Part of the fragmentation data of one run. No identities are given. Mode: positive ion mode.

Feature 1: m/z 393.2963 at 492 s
strong (>30%): 149.0232 393.3009
medium (5-30%): 167.0363 151.0329 200.8797 370.4470 150.0280 150.0085 96.9233 113.0616 283.8181 213.2027 184.1368 391.2567 82.9425
weak (<5%): 169.0301 173.0111 194.9570

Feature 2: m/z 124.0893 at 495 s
strong (>30%): 124.0872
weak (<5%): 83.0634 107.0583 84.9454

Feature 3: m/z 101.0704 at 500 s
strong (>30%): 101.0707
medium (5-30%): 89.0410

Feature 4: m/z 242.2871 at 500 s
strong (>30%): 242.2855
medium (5-30%): 85.1029 154.0744 184.8786 113.0574
weak (<5%): 225.0850 187.0495 201.9753

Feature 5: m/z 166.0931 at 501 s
strong (>30%): 124.0868
medium (5-30%): 125.0897 142.9656 125.0702 143.0559 123.0822
weak (<5%): 84.9601 149.0963

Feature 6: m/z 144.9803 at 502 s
strong (>30%): 121.9672
medium (5-30%): 144.9798 85.0378 104.0456 100.1108 131.9592 123.9642 138.9924 117.9776

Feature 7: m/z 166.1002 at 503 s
strong (>30%): 166.0972 124.0869
medium (5-30%): 125.0802
weak (<5%): 104.0834 150.0892 109.0420 123.0814 120.9731 162.0099 126.0883

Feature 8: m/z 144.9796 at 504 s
strong (>30%): 121.9653
medium (5-30%): 144.9811 85.0386 131.9622 123.9699
weak (<5%): 104.0489

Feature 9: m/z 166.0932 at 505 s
strong (>30%): 124.0867
medium (5-30%): 125.0713 125.0891 121.9643 123.0947 84.0440 108.0071 148.0861

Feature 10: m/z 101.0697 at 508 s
strong (>30%): 101.0707
medium (5-30%): 83.0869 98.0098

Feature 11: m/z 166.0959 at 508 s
strong (>30%): 166.0974 124.0872
medium (5-30%): 125.0694 83.0571
weak (<5%): 107.0628 123.0540 91.9956 138.1019 148.0853

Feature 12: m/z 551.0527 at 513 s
strong (>30%): 299.3483 298.3411 311.2230 282.2806 297.2573 117.1086 233.1828 287.1982 527.5234 208.8818 417.7316 535.5198 248.1666 384.7330 406.7787 367.8504 271.0639 352.0965

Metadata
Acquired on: impact
Method: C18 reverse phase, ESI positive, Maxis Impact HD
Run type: blank
Data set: Malawi Legume Study
